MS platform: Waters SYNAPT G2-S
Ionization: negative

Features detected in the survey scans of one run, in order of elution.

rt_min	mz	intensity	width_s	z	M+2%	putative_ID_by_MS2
0.85	191.018	8.9e5	13	-	-
0.85	111.009	3.7e5	13	-	-
0.85	173.008	6.5e4	13	-	-
0.85	129.019	4.3e4	17	-	-
0.85	264.986	2.0e4	13	-	-
0.85	243.060	1.1e4	13	-	-
0.85	124.007	7.7e3	17	-	-
0.85	147.029	6.5e3	17	-	-
0.85	133.050	3.1e3	29	-	-
0.91	456.801	8.7e3	17	-	-
0.91	218.904	6.9e3	17	-	-
0.99	286.967	1.0e4	15	1	-
1.05	310.965	1.6e4	24	1	-
1.05	452.893	4.4e3	20	-	-
1.11	405.021	1.8e4	15	1	-
1.11	332.946	1.5e4	20	1	-
1.11	427.002	8.6e3	15	-	-
1.11	188.985	5.1e3	12	-	-
1.11	448.984	4.1e3	15	-	-
1.11	524.968	3.9e3	15	-	-
1.11	546.949	3.4e3	15	-	-
1.11	354.928	3.0e3	20	-	-
1.11	442.974	2.8e3	15	-	-
1.19	128.035	4.2e3	23	-	-
1.24	220.974	3.7e3	21	-	-
1.24	365.130	3.5e3	28	1	-
1.32	222.990	4.4e4	16	1	4
1.32	189.039	5.9e3	16	-	-
1.32	338.083	4.0e3	36	1	-
1.32	302.047	2.8e3	28	-	-
1.38	227.995	2.3e4	23	1	4
1.38	218.995	1.3e4	16	-	-	C7H7O6S-
1.38	176.979	5.6e3	16	-	-
1.38	302.049	3.3e3	21	-	-
1.46	260.021	2.5e4	15	1	5
1.46	225.061	1.3e4	20	-	-
1.46	282.002	1.1e4	15	1	-
1.46	197.067	1.0e4	20	1	-
1.46	263.020	6.7e3	15	1	-
1.46	301.053	3.9e3	32	-	-
1.52	192.980	1.1e4	16	-	-
1.52	188.001	1.0e4	16	1	-
1.52	191.001	5.1e3	16	-	-
1.57	232.026	4.4e3	15	-	-
1.65	197.044	1.1e4	13	-	-
1.65	202.017	3.6e3	16	-	-
1.65	144.066	3.4e3	13	-	-
1.71	182.045	4.8e4	17	-	-
1.71	319.063	2.4e4	17	-	-
1.71	138.056	2.4e4	13	-	-
1.71	204.980	1.5e4	17	1	-
1.71	215.102	4.8e3	17	-	-
1.71	163.060	3.3e3	13	-	-
1.79	181.036	5.5e5	12	-	-
1.79	138.031	2.2e4	17	-	-
1.79	317.047	4.4e3	20	-	-
1.79	205.034	4.1e3	17	-	-
1.85	165.041	1.3e5	13	-	-
1.85	258.005	4.8e4	17	1	-	C9H8NO6S-
1.85	287.074	1.3e4	20	-	-
1.85	315.068	1.2e4	17	-	-
1.85	270.107	7.8e3	17	-	-
1.85	147.066	7.6e3	17	-	-
1.85	191.001	7.4e3	13	-	-
1.85	263.020	6.6e3	42	-	-
1.85	141.019	5.4e3	17	-	-
1.85	329.046	4.3e3	13	-	-
1.85	371.079	3.5e3	17	-	-
1.93	220.974	2.2e4	16	-	-
1.93	393.097	1.9e4	12	-	-
1.93	301.052	1.5e4	16	-	-
1.93	338.083	1.5e4	12	-	-
1.93	529.108	7.1e3	25	-	-
1.93	229.117	4.6e3	29	-	-
1.93	345.076	4.2e3	25	-	-
1.93	429.096	4.1e3	37	1	-
1.93	276.051	3.9e3	12	-	-
1.93	407.021	3.8e3	16	-	-
1.93	384.124	3.8e3	34	-	-
1.93	366.077	3.1e3	20	-	-
1.93	152.034	2.9e3	29	-	-
1.93	173.081	2.8e3	58	-	-
1.99	195.051	6.3e5	20	-	-
1.99	206.995	2.2e5	17	-	-
1.99	303.068	1.5e5	12	-	-
1.99	227.995	4.7e4	17	1	-
1.99	137.023	2.6e4	12	-	-
1.99	279.095	1.7e4	20	-	-
1.99	357.077	1.6e4	29	1	-
1.99	300.068	1.5e4	25	-	-
1.99	278.067	1.2e4	17	-	-
1.99	124.040	8.4e3	20	-	-
1.99	329.082	7.6e3	20	1	-
1.99	249.005	5.8e3	24	-	-
1.99	148.039	5.7e3	17	-	-
1.99	161.045	4.1e3	12	-	-
1.99	131.035	4.1e3	24	-	-
1.99	389.102	3.6e3	20	-	-
1.99	260.020	3.6e3	20	-	-
1.99	239.994	3.2e3	37	-	-
